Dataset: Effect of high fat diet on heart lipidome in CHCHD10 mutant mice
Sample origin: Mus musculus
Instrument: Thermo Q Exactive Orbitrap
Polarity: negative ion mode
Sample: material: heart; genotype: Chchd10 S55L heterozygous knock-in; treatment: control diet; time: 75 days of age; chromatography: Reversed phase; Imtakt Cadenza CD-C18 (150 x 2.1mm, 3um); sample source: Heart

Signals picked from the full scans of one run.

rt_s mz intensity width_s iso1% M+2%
1368 523.331 4.3e4 45 - -
1370 724.487 5.2e5 8 90 -
1370 1451.800 2.5e5 22 - -
1370 362.498 2.2e5 9 - -
1370 1449.736 2.1e5 7 121 -
1370 362.749 2.0e5 9 - -
1370 473.282 1.8e5 30 31 -
1370 453.287 1.4e5 58 - -
1370 236.105 1.3e5 101 - -
1370 1487.933 1.1e5 14 92 -
1370 1450.275 9.5e4 9 - -
1370 294.179 9.1e4 119 - -
1370 1549.900 6.9e4 15 - -
1370 1544.897 5.6e4 13 - -
1370 362.623 5.6e4 8 - -
1370 227.003 5.1e4 6 - -
1370 1481.977 4.6e4 8 - -
1371 1451.172 4.6e5 11 - -
1371 1451.226 2.1e5 9 - -
1371 1449.522 9.0e4 9 - -
1371 1456.975 7.6e4 7 - -
1371 737.492 7.6e4 19 96 -
1371 1452.399 5.8e4 11 - -
1371 779.581 5.1e4 4 - -
1371 901.895 4.5e4 9 - -
1372 695.996 1.9e5 316 - -
1372 801.807 1.9e5 12 68 28
1372 1434.961 5.5e4 7 - -
1372 821.565 5.2e4 20 - -
1372 367.264 4.3e4 46 - -
1372 391.001 4.2e4 14 - -
1373 451.293 5.2e4 268 - -
1373 738.663 4.7e4 6 - -
1374 1437.980 5.2e5 11 92 -
1374 293.176 4.6e5 316 - -
1374 1526.005 2.7e5 20 57 -
1374 833.474 2.1e5 19 36 -
1374 221.155 1.1e5 95 - -
1374 581.526 9.8e4 53 - -
1374 740.677 9.7e4 8 51 -
1374 407.282 8.9e4 45 - -
1374 1166.991 7.7e4 27 - -
1374 698.657 7.5e4 6 - -
1374 917.891 7.3e4 7 71 -
1374 632.938 6.8e4 32 - -
1374 1367.979 4.7e4 19 - -
1375 1411.962 1.4e5 12 80 -
1375 725.642 1.1e5 7 - -
1375 1534.950 8.7e4 16 103 -
1375 459.327 8.6e4 63 - -
1375 1432.973 4.9e4 12 - -
1375 1539.948 4.9e4 7 118 -
1377 666.640 6.1e4 8 62 -
1378 1463.995 4.9e5 9 82 -
1379 1373.949 3.4e5 11 68 -
1379 1407.970 2.7e5 11 95 -
1379 1433.986 1.6e5 14 72 -
1379 873.864 6.3e4 12 - -
1379 277.144 4.2e4 7 - -
1380 363.002 1.1e5 13 - -
1380 1458.990 1.0e5 15 - -
1380 1551.909 5.6e4 13 - -
1380 1225.895 4.4e4 8 - -
1381 1451.842 1.7e5 13 80 -
1381 1452.753 7.9e4 9 118 -
1383 1565.963 3.4e5 418 - -
1383 1452.807 2.2e5 13 - -
1383 1198.876 1.1e5 8 80 49
1384 794.622 1.9e5 13 54 19
1384 725.996 1.7e5 11 51 -
1384 1457.992 1.2e5 14 - -
1384 1452.233 1.1e5 21 88 -
1384 363.253 9.7e4 11 - -
1384 309.171 7.3e4 128 - -
1384 1550.909 6.4e4 25 - -
1384 1224.892 6.2e4 8 - -
1384 738.502 5.6e4 7 68 -
1384 1552.924 4.7e4 19 - -
1385 690.005 2.3e5 144 - -
1385 1460.002 2.0e5 9 65 -
1385 722.667 1.5e5 9 51 -
1385 1529.025 1.1e5 15 51 -
1385 380.272 1.1e5 284 - -
1385 1490.944 7.2e4 13 56 -
1385 710.667 7.1e4 7 - -
1385 1484.001 6.6e4 11 125 -
1385 784.703 5.7e4 8 - -
1385 1541.969 5.7e4 11 73 -
1385 754.693 5.2e4 11 - -
1385 1453.464 5.1e4 5 72 -
1385 505.333 4.8e4 39 - -
1385 859.667 4.2e4 6 - -
1386 1439.997 4.0e5 9 75 -
1386 1413.984 1.6e5 11 89 -
1387 1466.004 3.1e5 7 120 -
1387 1536.967 1.1e5 15 84 -
1387 680.655 9.0e4 8 56 -
1388 1409.986 2.3e5 15 80 -
1390 843.854 1.3e5 11 61 16
1392 1375.964 2.7e5 12 85 37
